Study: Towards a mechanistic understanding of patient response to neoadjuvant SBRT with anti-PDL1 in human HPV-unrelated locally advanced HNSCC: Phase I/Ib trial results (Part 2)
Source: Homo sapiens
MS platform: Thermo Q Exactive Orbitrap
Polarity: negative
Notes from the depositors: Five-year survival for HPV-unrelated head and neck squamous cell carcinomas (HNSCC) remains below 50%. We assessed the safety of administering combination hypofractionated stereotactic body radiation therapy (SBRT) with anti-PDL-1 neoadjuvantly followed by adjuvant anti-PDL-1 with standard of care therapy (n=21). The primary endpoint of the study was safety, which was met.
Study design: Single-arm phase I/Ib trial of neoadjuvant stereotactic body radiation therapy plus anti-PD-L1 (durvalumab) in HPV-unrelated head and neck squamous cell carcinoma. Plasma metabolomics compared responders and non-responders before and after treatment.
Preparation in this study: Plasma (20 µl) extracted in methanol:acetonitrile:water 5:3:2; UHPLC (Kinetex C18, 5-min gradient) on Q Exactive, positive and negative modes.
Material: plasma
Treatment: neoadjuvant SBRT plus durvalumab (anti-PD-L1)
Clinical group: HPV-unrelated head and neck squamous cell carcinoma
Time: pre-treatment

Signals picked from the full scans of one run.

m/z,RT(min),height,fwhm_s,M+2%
271.191,2.06,2.1e4,2,-
114.008,2.06,2.0e4,3,-
128.011,2.07,4.1e4,2,-
187.081,2.07,1.0e4,4,-
282.207,2.08,4.5e4,4,-
103.016,2.09,1.2e5,2,-
227.165,2.09,1.0e5,2,-
114.008,2.09,4.5e4,2,-
128.011,2.10,9.9e4,2,-
169.122,2.12,1.8e5,2,-
114.008,2.12,9.4e4,3,-
99.990,2.12,9.2e4,13,-
100.014,2.12,8.8e4,12,-
75.007,2.12,7.1e4,15,-
140.009,2.12,7.1e4,16,-
85.003,2.12,5.6e4,13,-
124.998,2.12,5.0e4,17,-
100.003,2.12,4.5e4,22,-
94.028,2.12,3.6e4,15,-
154.025,2.12,3.2e4,4,-
112.003,2.12,2.8e4,6,-
193.035,2.12,2.6e4,3,-
224.093,2.12,2.3e4,6,-
135.006,2.12,2.1e4,3,-
84.019,2.12,2.1e4,5,-
122.054,2.12,1.9e4,5,-
239.032,2.12,1.9e4,2,-
110.011,2.12,1.8e4,4,-
243.100,2.12,1.8e4,6,-
178.024,2.12,1.8e4,4,-
473.217,2.13,5.0e4,4,-
459.202,2.13,3.8e4,3,-
191.020,2.16,3.4e4,19,-
149.009,2.17,1.3e5,16,-
189.041,2.17,1.2e5,16,-
96.019,2.17,1.0e5,17,-
126.030,2.17,8.5e4,13,-
158.022,2.17,8.0e4,22,-
174.030,2.17,7.9e4,16,-
214.073,2.17,7.7e4,24,-
84.008,2.17,7.1e4,20,-
167.020,2.17,6.4e4,10,-
156.007,2.17,6.1e4,16,-
137.022,2.17,5.8e4,12,-
192.052,2.17,3.9e4,16,-
137.009,2.17,3.9e4,19,-
139.014,2.17,3.6e4,14,-
166.025,2.17,3.2e4,13,-
112.014,2.17,3.1e4,7,-
100.022,2.17,3.0e4,10,-
192.015,2.17,2.9e4,9,-
134.011,2.17,2.6e4,13,-
160.014,2.17,1.1e5,18,-
129.019,2.17,8.9e4,19,-
137.034,2.17,8.7e4,16,-
200.021,2.17,6.4e4,16,-
159.041,2.17,5.3e4,14,-
122.011,2.17,4.6e4,16,-
180.040,2.17,4.5e4,18,-
176.045,2.17,4.4e4,16,-
147.043,2.17,4.1e4,18,-
179.020,2.17,4.0e4,12,-
125.009,2.17,3.9e4,2,-
136.998,2.17,3.6e4,9,-
255.063,2.17,3.3e4,20,-
141.029,2.17,3.3e4,6,-
188.033,2.17,3.1e4,14,-
92.013,2.17,3.0e4,6,-
161.022,2.17,2.9e4,6,-
150.041,2.17,2.9e4,11,-
176.033,2.17,2.8e4,7,-
83.995,2.17,2.7e4,5,-
164.057,2.17,2.7e4,7,-
137.993,2.17,2.4e4,6,-
238.073,2.17,2.3e4,2,-
164.028,2.17,2.3e4,6,-
148.014,2.18,1.6e5,17,-
170.010,2.18,1.0e5,16,-
121.003,2.18,1.0e5,19,-
145.027,2.18,1.0e5,16,-
223.037,2.18,8.5e4,22,-
187.025,2.18,8.1e4,17,-
243.063,2.18,5.0e4,18,-
140.012,2.18,4.4e4,16,-
218.068,2.18,3.7e4,16,-
133.003,2.18,3.6e4,19,-
126.008,2.18,3.1e4,19,-
136.038,2.18,3.1e4,12,-
131.024,2.18,2.9e4,5,-
197.065,2.18,2.7e4,3,-
189.060,2.18,2.4e4,7,-
129.045,2.18,2.2e4,5,-
185.057,2.19,1.5e5,24,-
161.009,2.19,1.4e5,16,-
154.027,2.19,1.4e5,5,-
132.006,2.19,1.4e5,14,-
114.008,2.19,1.3e5,3,-
169.026,2.19,1.0e5,18,-
145.038,2.19,9.5e4,17,-
215.032,2.19,8.2e4,14,-
125.034,2.19,7.8e4,20,-
188.020,2.19,7.5e4,17,-
172.038,2.19,7.5e4,18,-
118.023,2.19,6.2e4,18,-
173.009,2.19,5.9e4,9,-
201.041,2.19,5.9e4,17,-
149.022,2.19,5.0e4,17,-
119.007,2.19,4.1e4,18,-
217.047,2.19,4.0e4,19,-
134.046,2.19,3.9e4,18,-
198.029,2.19,3.9e4,14,-
231.063,2.19,3.8e4,14,-
211.049,2.19,3.7e4,19,-
134.018,2.19,3.6e4,14,-
127.014,2.19,3.5e4,14,-
116.011,2.19,3.2e4,8,-
185.070,2.19,3.2e4,22,-
211.062,2.19,3.2e4,24,-
209.046,2.19,3.1e4,20,-
249.064,2.19,3.1e4,6,-
201.065,2.19,2.8e4,6,-
198.065,2.19,2.6e4,3,-
275.080,2.19,2.5e4,3,-
142.003,2.19,2.2e4,5,-
104.011,2.19,1.0e5,18,-
204.052,2.19,9.7e4,16,-
216.052,2.19,7.4e4,19,-
238.084,2.19,5.7e4,22,-
162.049,2.19,4.4e4,18,-
152.009,2.19,3.8e4,21,-
174.017,2.19,3.8e4,21,-
236.032,2.19,2.7e4,5,-
176.057,2.20,9.6e4,17,-
232.037,2.20,3.9e4,18,-
203.068,2.20,3.5e4,6,-
263.080,2.20,3.2e4,19,-
226.060,2.20,3.1e4,7,-
164.009,2.20,2.9e4,10,-
110.023,2.20,2.9e4,8,-
204.088,2.20,2.8e4,9,-
199.025,2.20,4.3e4,16,-
174.066,2.20,2.9e4,25,-
216.088,2.21,4.2e4,23,-
266.116,2.21,3.2e4,3,-
174.005,2.21,3.1e4,14,-
98.023,2.22,1.8e5,18,-
148.025,2.22,1.7e5,18,-
98.034,2.22,1.5e5,14,-
177.041,2.22,1.5e5,17,-
96.008,2.22,1.3e5,20,-
135.019,2.22,1.3e5,17,-
123.006,2.22,1.2e5,16,-
119.047,2.22,1.1e5,18,-
137.046,2.22,1.0e5,20,-
133.039,2.22,1.0e5,25,-
222.053,2.22,9.8e4,18,-
164.045,2.22,9.8e4,16,-
67.029,2.22,9.6e4,25,-
148.038,2.22,9.4e4,18,-
115.014,2.22,9.2e4,14,-
181.026,2.22,8.6e4,16,-
109.998,2.22,8.4e4,12,-
139.025,2.22,8.0e4,12,-
80.024,2.22,7.8e4,18,-
105.019,2.22,7.7e4,16,-
158.054,2.22,7.6e4,19,-
214.036,2.22,7.5e4,20,-
176.020,2.22,7.3e4,16,-
105.008,2.22,7.2e4,12,-
106.027,2.22,6.7e4,16,-
240.063,2.22,6.5e4,14,-
140.045,2.22,5.7e4,11,-
165.004,2.22,5.7e4,18,-
185.021,2.22,5.4e4,16,-
209.021,2.22,5.2e4,18,-
145.998,2.22,5.2e4,16,-
148.001,2.22,5.1e4,10,-
229.084,2.22,4.9e4,16,-
164.033,2.22,4.8e4,16,-
157.038,2.22,4.8e4,16,-
173.065,2.22,4.7e4,18,-
151.014,2.22,4.6e4,5,-
119.043,2.22,4.6e4,17,-
199.049,2.22,4.4e4,16,-
150.017,2.22,4.4e4,14,-
112.998,2.22,4.2e4,16,-
187.045,2.22,4.1e4,14,-
72.992,2.22,3.9e4,21,-
184.038,2.22,3.9e4,17,-
228.063,2.22,3.6e4,8,-
175.037,2.22,3.1e4,10,-
198.061,2.22,3.0e4,16,-
135.006,2.22,3.0e4,7,-
256.059,2.22,2.9e4,7,-
181.015,2.22,2.9e4,11,-
114.018,2.22,2.8e4,13,-
146.022,2.22,1.7e5,16,-
155.023,2.22,1.6e5,16,-
180.031,2.22,1.5e5,14,-
154.027,2.22,1.4e5,4,-
128.024,2.22,1.1e5,16,-
106.016,2.22,1.0e5,16,-
179.056,2.22,6.0e4,18,-
117.008,2.22,4.5e4,18,-
157.027,2.22,4.2e4,11,-
189.028,2.22,4.1e4,16,-
271.228,2.22,4.1e4,1,-
194.021,2.22,3.0e4,19,-
180.018,2.22,2.9e4,5,-
194.010,2.22,2.3e4,3,-
196.050,2.23,6.0e4,14,-
121.039,2.23,1.1e5,25,-
171.054,2.23,6.2e4,16,-
182.010,2.23,5.8e4,16,-
269.212,2.23,5.1e4,4,-
194.034,2.23,4.7e4,16,-
168.019,2.23,4.0e4,11,-
210.065,2.23,3.8e4,19,-
185.010,2.23,3.7e4,18,-
391.306,2.23,3.5e4,3,-
196.038,2.23,3.5e4,18,-
186.053,2.23,3.0e4,10,-
175.049,2.23,2.8e4,9,-
171.041,2.24,1.4e5,18,-
120.043,2.24,7.5e4,20,-
171.018,2.24,5.3e4,14,-
212.045,2.24,4.4e4,18,-
132.042,2.24,4.0e4,19,-
93.044,2.24,4.0e4,25,-
172.014,2.24,3.3e4,7,-
162.053,2.24,2.9e4,17,-
253.048,2.24,2.7e4,7,-
205.026,2.24,2.3e4,4,-
175.025,2.25,1.9e5,18,-
185.046,2.25,1.8e5,16,-
162.041,2.25,1.7e5,19,-
183.030,2.25,1.6e5,16,-
199.037,2.25,1.5e5,18,-
160.062,2.25,1.5e5,22,-
212.057,2.25,1.4e5,21,-
221.057,2.25,1.3e5,15,-
227.068,2.25,1.3e5,21,-
225.052,2.25,1.3e5,16,-
160.038,2.25,1.2e5,19,-
202.036,2.25,1.2e5,18,-
162.030,2.25,1.2e5,19,-
160.050,2.25,1.2e5,23,-
202.073,2.25,9.8e4,23,-
196.026,2.25,9.5e4,14,-
201.052,2.25,9.3e4,15,-
133.027,2.25,8.8e4,18,-
215.068,2.25,8.7e4,14,-
229.047,2.25,8.0e4,18,-
238.048,2.25,7.5e4,15,-
210.053,2.25,7.5e4,17,-
252.064,2.25,7.4e4,18,-
248.069,2.25,7.4e4,14,-
234.053,2.25,7.2e4,14,-
160.033,2.25,6.9e4,17,-
206.046,2.25,6.9e4,14,-
158.059,2.25,6.7e4,19,-
250.084,2.25,6.5e4,19,-
187.049,2.25,6.5e4,18,-
152.045,2.25,6.5e4,18,-
135.038,2.25,6.4e4,16,-
173.057,2.25,6.0e4,17,-
199.062,2.25,5.8e4,16,-
212.068,2.25,5.8e4,13,-
172.051,2.25,5.8e4,17,-
208.026,2.25,5.7e4,14,-
241.084,2.25,5.7e4,16,-
170.022,2.25,5.5e4,15,-
266.079,2.25,5.5e4,14,-
226.073,2.25,5.3e4,14,-
251.068,2.25,5.3e4,14,-
241.048,2.25,5.1e4,17,-
250.048,2.25,5.0e4,14,-
228.052,2.25,4.9e4,17,-
197.034,2.25,4.9e4,13,-
135.042,2.25,4.9e4,18,-
197.021,2.25,4.9e4,16,-
254.079,2.25,4.7e4,16,-
264.064,2.25,4.5e4,13,-
203.057,2.25,4.5e4,15,-
198.053,2.25,4.5e4,14,-
226.048,2.25,4.5e4,14,-
227.032,2.25,4.4e4,9,-
220.062,2.25,4.4e4,13,-
147.019,2.25,4.3e4,16,-
109.027,2.25,4.2e4,14,-
195.030,2.25,4.1e4,16,-
253.084,2.25,4.1e4,16,-
226.036,2.25,4.1e4,16,-
249.053,2.25,4.1e4,16,-
147.006,2.25,4.0e4,19,-
169.034,2.25,3.9e4,16,-
143.048,2.25,3.8e4,15,-
247.048,2.25,3.8e4,2,-
214.048,2.25,3.6e4,12,-
178.049,2.25,3.6e4,17,-
230.068,2.25,3.6e4,16,-
268.059,2.25,3.5e4,7,-
279.075,2.25,3.5e4,12,-
193.039,2.25,3.3e4,4,-
236.032,2.25,3.2e4,4,-
173.029,2.25,3.0e4,14,-
203.068,2.25,3.0e4,10,-
215.057,2.25,2.8e4,12,-
183.018,2.25,2.8e4,3,-
164.057,2.25,2.6e4,8,-
79.029,2.25,1.8e5,18,-
93.019,2.25,1.6e5,16,-
79.016,2.25,1.4e5,18,-
105.032,2.25,1.2e5,18,-
94.040,2.25,7.9e4,18,-
93.027,2.25,7.8e4,20,-
144.039,2.25,7.7e4,16,-
77.013,2.25,7.3e4,19,-
94.011,2.25,6.7e4,13,-
109.014,2.25,4.6e4,22,-
105.027,2.25,4.5e4,16,-
162.017,2.25,4.5e4,17,-
96.031,2.25,4.4e4,16,-
153.019,2.25,4.3e4,21,-
172.070,2.25,4.0e4,13,-
275.080,2.25,3.9e4,9,-
91.005,2.25,3.8e4,9,-
182.034,2.25,3.7e4,17,-
104.000,2.25,3.7e4,10,-
125.009,2.25,2.7e4,3,-
88.005,2.25,2.6e4,3,-
84.027,2.26,7.3e4,27,-
197.154,2.27,1.3e5,3,-
222.078,2.27,3.6e4,19,-
157.027,2.27,3.6e4,10,-
391.316,2.27,3.6e4,7,-
92.013,2.27,3.3e4,12,-
178.036,2.27,3.0e4,15,-
365.218,2.27,1.8e5,10,-
305.197,2.27,1.2e5,6,-
237.089,2.27,8.7e4,22,-
252.100,2.27,8.3e4,12,-
131.043,2.27,7.1e4,17,-
208.037,2.27,6.3e4,14,-
239.105,2.27,5.4e4,15,-
190.072,2.27,4.8e4,17,-
266.116,2.27,4.3e4,7,-
262.084,2.27,4.3e4,14,-
228.088,2.27,3.6e4,16,-
188.045,2.27,3.3e4,22,-
249.089,2.27,3.2e4,10,-
817.579,2.27,3.0e4,4,-
243.100,2.27,2.7e4,6,-
276.100,2.27,2.3e4,2,-
223.073,2.28,1.4e5,19,-
187.062,2.28,1.3e5,24,-
208.062,2.28,8.1e4,16,-
187.036,2.28,7.6e4,16,-
222.041,2.28,5.1e4,16,-
191.056,2.28,4.9e4,16,-
201.089,2.28,4.9e4,23,-
219.042,2.28,4.7e4,14,-
189.052,2.28,4.2e4,16,-
198.065,2.28,2.9e4,14,-
224.093,2.28,2.8e4,6,-
129.045,2.28,2.5e4,4,-
297.243,2.29,9.4e4,1,-
181.039,2.29,3.4e4,16,-
185.154,2.29,1.1e5,1,-
295.807,2.29,2.9e4,7,-
211.073,2.31,1.9e5,23,-
129.032,2.31,1.4e5,16,-
223.170,2.31,1.3e5,1,-
165.020,2.31,9.3e4,14,-
239.068,2.31,9.1e4,16,-
246.053,2.31,4.4e4,14,-
195.054,2.31,3.4e4,13,-
193.039,2.31,3.3e4,7,-
236.057,2.31,3.1e4,19,-
278.079,2.31,2.8e4,6,-
253.048,2.31,2.7e4,3,-
131.023,2.31,2.6e4,3,-
214.060,2.31,2.4e4,5,-
154.027,2.32,1.6e5,5,-
207.042,2.32,1.5e5,18,-
194.046,2.32,1.5e5,14,-
169.014,2.32,1.5e5,18,-
114.008,2.32,1.4e5,6,-
181.051,2.32,1.2e5,16,-
210.041,2.32,1.1e5,16,-
211.037,2.32,1.1e5,18,-
193.026,2.32,1.1e5,14,-
173.033,2.32,1.0e5,16,-
183.054,2.32,9.5e4,14,-
197.046,2.32,8.3e4,16,-
237.053,2.32,8.2e4,18,-
185.033,2.32,8.2e4,18,-
224.068,2.32,7.7e4,19,-
168.043,2.32,7.5e4,14,-
115.029,2.32,6.8e4,25,-
